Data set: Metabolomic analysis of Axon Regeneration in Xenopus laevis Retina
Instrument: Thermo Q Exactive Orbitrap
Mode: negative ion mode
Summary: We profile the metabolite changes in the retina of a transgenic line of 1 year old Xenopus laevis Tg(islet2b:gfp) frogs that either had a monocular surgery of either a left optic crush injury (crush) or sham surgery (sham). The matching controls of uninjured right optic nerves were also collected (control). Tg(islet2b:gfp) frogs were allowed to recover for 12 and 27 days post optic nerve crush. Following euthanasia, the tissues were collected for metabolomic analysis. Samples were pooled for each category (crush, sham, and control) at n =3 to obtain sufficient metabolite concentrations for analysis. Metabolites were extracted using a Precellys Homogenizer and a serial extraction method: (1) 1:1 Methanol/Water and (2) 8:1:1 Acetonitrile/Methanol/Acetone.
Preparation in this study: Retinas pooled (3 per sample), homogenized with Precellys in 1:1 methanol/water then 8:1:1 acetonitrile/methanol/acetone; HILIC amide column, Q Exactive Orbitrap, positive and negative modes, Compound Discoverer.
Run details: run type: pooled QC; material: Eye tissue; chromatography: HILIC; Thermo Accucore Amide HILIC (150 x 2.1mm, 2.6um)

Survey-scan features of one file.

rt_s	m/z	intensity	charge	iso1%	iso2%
274	112.9968	1.4e3	-	-	-
274	158.9884	1.3e3	-	-	-
276	102.9557	2.2e4	-	-	-
276	92.9268	2.1e4	-	-	-
276	208.9340	4.9e3	-	-	-
276	94.9893	2.9e3	-	-	-
276	199.7763	2.4e3	-	-	-
276	240.8553	2.4e3	-	-	-
276	382.1576	1.8e3	-	-	-
276	493.7333	1.8e3	-	-	-
276	306.9667	1.1e3	-	-	-
278	223.8492	2.3e4	-	-	-
278	174.9554	1.0e4	-	-	-
278	197.8175	4.4e3	-	-	-
278	237.0993	3.3e3	-	-	-
278	125.8831	1.8e3	-	-	-
278	178.8146	1.6e3	-	-	-
278	296.9817	1.2e3	-	-	-
280	199.8002	1.6e4	-	-	-
280	199.8085	1.6e4	-	-	-
280	199.8107	1.0e4	-	-	-
280	224.0772	1.0e4	-	-	-
280	91.0040	9.5e3	-	-	-
280	238.0930	9.3e3	-	-	-
280	181.8385	6.3e3	-	-	-
280	503.7176	5.2e3	-	-	-
280	91.0045	5.0e3	-	-	-
280	199.8349	3.8e3	-	-	-
280	206.8427	3.5e3	-	-	-
280	119.9459	2.9e3	-	-	-
280	212.0680	2.3e3	-	-	-
280	222.8527	2.1e3	-	-	-
280	424.2108	2.0e3	-	-	-
280	177.8459	1.8e3	-	-	-
280	242.9435	1.4e3	-	-	-
282	225.7955	4.6e3	-	-	-
282	224.8033	2.4e3	-	-	-
282	138.9059	2.2e3	-	-	-
282	87.7249	1.9e3	-	-	-
282	91.8759	1.7e3	-	-	-
282	245.9888	1.5e3	-	-	-
285	218.9631	1.2e3	-	-	-
285	486.0684	1.2e3	-	-	-
286	438.2437	1.4e3	-	-	-
286	87.7204	1.2e3	-	-	-
286	87.7240	1.1e3	-	-	-
286	226.9783	1.1e3	-	-	-
289	177.8648	2.4e3	-	-	-
289	169.8329	1.8e3	-	-	-
289	179.8620	1.7e3	-	-	-
289	419.0845	1.1e3	-	-	-
290	195.8065	2.3e4	-	-	-
290	443.6786	2.2e4	-	-	-
290	413.6502	1.7e4	-	-	-
290	411.6532	1.6e4	-	-	-
290	199.8006	1.5e4	-	-	-
290	437.6876	1.4e4	-	-	-
290	179.8413	1.3e4	-	-	-
290	415.6472	1.2e4	-	-	-
290	469.7128	1.2e4	-	-	-
290	467.7158	1.2e4	-	-	-
290	445.6757	1.0e4	-	-	-
290	471.7097	7.9e3	-	-	-
290	409.6562	7.0e3	-	-	-
290	417.6443	6.0e3	-	-	-
290	164.8387	4.6e3	-	-	-
290	465.7188	4.6e3	-	-	-
290	238.8581	4.2e3	-	-	-
290	416.6087	4.1e3	-	-	-
290	164.8388	4.1e3	-	-	-
290	473.7068	3.1e3	-	-	-
290	452.6798	2.9e3	-	-	-
290	454.6768	2.8e3	-	-	-
290	456.6739	2.2e3	-	-	-
290	419.6413	1.8e3	-	-	-
290	789.4747	1.8e3	-	-	-
290	185.8650	1.6e3	-	-	-
290	183.8477	1.6e3	-	-	-
290	176.8166	1.5e3	-	-	-
290	167.8341	1.5e3	-	-	-
290	87.7192	1.4e3	-	-	-
290	257.9192	1.3e3	-	-	-
290	450.6829	1.3e3	-	-	-
290	504.7114	1.2e3	-	-	-
290	126.9040	1.1e3	-	-	-
290	144.8929	1.1e3	-	-	-
290	498.2803	1.0e3	-	-	-
295	167.8358	2.0e3	-	-	-
295	789.5016	1.3e3	-	-	-
297	102.9556	2.0e4	-	-	-
297	420.6027	3.1e3	-	-	-
297	194.9237	9.8e2	-	-	-
299	418.6056	5.0e3	-	-	-
299	195.7958	9.7e2	-	-	-
301	180.9724	1.8e4	-	-	-
301	248.9605	1.2e4	-	-	-
301	189.8575	1.0e4	-	-	-
301	199.8090	9.1e3	-	-	-
301	199.8100	7.4e3	-	-	-
301	265.8511	6.5e3	-	-	-
